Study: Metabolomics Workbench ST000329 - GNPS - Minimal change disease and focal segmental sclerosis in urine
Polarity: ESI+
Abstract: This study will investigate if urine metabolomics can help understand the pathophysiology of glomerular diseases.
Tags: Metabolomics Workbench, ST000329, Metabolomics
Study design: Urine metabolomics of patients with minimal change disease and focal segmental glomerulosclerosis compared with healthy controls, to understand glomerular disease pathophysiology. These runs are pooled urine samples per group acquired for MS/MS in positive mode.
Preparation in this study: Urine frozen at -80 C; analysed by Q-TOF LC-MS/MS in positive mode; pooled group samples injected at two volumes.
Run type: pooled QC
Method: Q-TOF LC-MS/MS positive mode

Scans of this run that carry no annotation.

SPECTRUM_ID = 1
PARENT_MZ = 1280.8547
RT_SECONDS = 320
Product m/z	norm. int.
112.9346	2122
259.1650	2432
315.2070	5093
347.2173	3547
731.3923	1785
815.2973	1742
817.4551	1986
839.3467	2161
843.5306	3059
871.3830	4697
873.5661	2192
895.4254	1803
897.5226	3027
927.4337	3708
929.5543	3025
983.5095	10000
986.7862	1930
1021.5398	2396
1039.5690	8164
1063.6169	2554
1095.6505	7017
1095.7473	2529

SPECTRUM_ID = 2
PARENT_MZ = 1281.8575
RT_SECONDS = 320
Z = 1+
Product m/z	norm. int.
219.1723	4636
315.1975	10000
619.2855	2864
731.4028	4216
783.3137	3118
787.4659	6577
836.4289	2576
839.3725	2495
843.5565	2494
899.6282	5469
927.4294	6123
928.4570	4736
951.4786	3684
983.5299	8232
984.5134	8579
984.5862	3726
1007.5436	7769
1008.5411	5928
1039.5935	6909
1040.5875	9385
1095.6270	4902
1096.6614	7056

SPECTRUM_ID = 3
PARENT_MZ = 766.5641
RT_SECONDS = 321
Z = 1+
Product m/z	norm. int.
81.0733	511
184.0721	10000
184.1631	213
184.1978	274
339.2887	492
625.5154	2810
766.5753	2878

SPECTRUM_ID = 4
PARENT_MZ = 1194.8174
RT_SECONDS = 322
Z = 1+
Product m/z	norm. int.
259.1629	236
358.0238	142
435.3380	136
563.2344	189
566.5857	421
619.2884	883
675.3403	316
731.4309	643
785.3423	704
787.4530	231
787.5223	235
841.4005	687
842.3961	142
843.5384	250
843.6150	122
897.4760	1216
899.6111	243
953.5589	177
954.5059	133
1057.4257	133
1119.7035	132
1194.8153	10000

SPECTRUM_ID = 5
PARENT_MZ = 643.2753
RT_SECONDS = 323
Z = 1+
Product m/z	norm. int.
44.0469	10000
44.0650	3628
61.8878	3291
68.8947	2208
118.9574	2719
164.9036	2315
191.1827	2469
202.9215	2434
228.8729	2356
291.8693	2370
308.9102	4462
328.3146	3865
328.3629	2459
336.3412	2343
366.8041	2211
372.8688	2733
437.1508	2200
460.7238	2221
487.9186	2336
588.5224	2135
625.1778	2343
626.5975	2365

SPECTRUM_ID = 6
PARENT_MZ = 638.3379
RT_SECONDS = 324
Product m/z	norm. int.
104.9974	2627
213.1713	1176
215.1468	2156
220.1892	906
223.0512	2439
249.1072	786
260.7082	800
271.2096	1467
279.1144	1798
309.2763	1333
310.2905	1337
335.1817	5161
410.4062	784
453.1157	1820
487.7067	1857
509.1869	10000
509.3329	1016
514.3447	1659
565.2507	3804
565.3381	787
621.3167	7441
625.7775	876

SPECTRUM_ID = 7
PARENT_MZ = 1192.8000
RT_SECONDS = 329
Product m/z	norm. int.
259.1683	10000
259.2555	502
259.3112	219
260.1709	297
689.2996	213
841.5189	417
843.5231	216
895.4508	256
897.5851	320
951.5161	250
989.5713	299
1007.5856	1403
1008.6039	228
1045.6409	326
1063.6481	1940
1064.6613	268
1119.7234	1222
1120.7104	214
1175.7820	443
1192.8043	1375

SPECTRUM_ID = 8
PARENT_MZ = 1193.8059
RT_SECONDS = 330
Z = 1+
Product m/z	norm. int.
259.1705	10000
259.3112	279
260.1728	1653
842.5247	234
900.5792	297
1007.5823	707
1008.5963	1216
1046.6246	322
1063.6481	623
1064.6499	1377
1119.7118	247
1120.7155	836
1176.7869	216
1193.7960	1123

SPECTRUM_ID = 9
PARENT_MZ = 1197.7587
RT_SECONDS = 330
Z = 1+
Product m/z	norm. int.
175.1044	125
259.1608	154
563.2380	124
564.2277	223
565.2271	173
677.3821	146
729.2853	294
730.2877	269
731.3068	302
732.2972	140
732.4210	356
733.4160	169
786.3541	285
787.3666	231
788.3751	130
842.4258	147
843.4211	247
844.3944	121
899.4946	163
900.4943	127
901.6026	120
1197.7629	10000

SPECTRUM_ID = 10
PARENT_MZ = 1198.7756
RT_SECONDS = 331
Product m/z	norm. int.
564.2209	4030
565.2303	3771
566.2405	4470
620.2975	4181
676.3610	3890
677.3641	9542
678.3546	3968
730.2890	6108
731.2971	7137
732.3021	5578
732.4189	7229
733.4159	8843
734.4230	10000
786.3677	4321
787.3614	9647
788.3580	8867
789.4716	5209
843.4222	7012
844.4235	5434
899.4781	8675
900.4855	7606
956.5451	5494

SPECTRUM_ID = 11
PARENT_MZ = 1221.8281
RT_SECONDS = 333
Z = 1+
Product m/z	norm. int.
45.0464	10000
59.9174	643
75.0727	499
78.1045	573
122.9735	469
250.8775	759
257.2060	555
259.1513	462
371.0958	648
487.2290	833
550.5472	457
552.5251	637
697.4033	969
704.6635	521
724.1332	864
790.1183	502
947.5212	483
970.0926	1126
1012.8265	1332
1025.7151	459
1100.3424	972
1109.5072	518

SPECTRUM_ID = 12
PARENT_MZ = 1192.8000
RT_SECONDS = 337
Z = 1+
Product m/z	norm. int.
51.8983	367
161.1049	250
259.1692	10000
259.3176	380
501.8586	280
508.8465	295
548.8633	250
800.6770	301
839.3926	301
841.3969	271
841.4924	342
897.5844	463
953.5324	323
1007.5761	1697
1007.6826	403
1045.6379	367
1063.6277	1013
1063.6927	437
1119.7222	720
1120.6991	596
1175.7874	399
1192.7985	2974
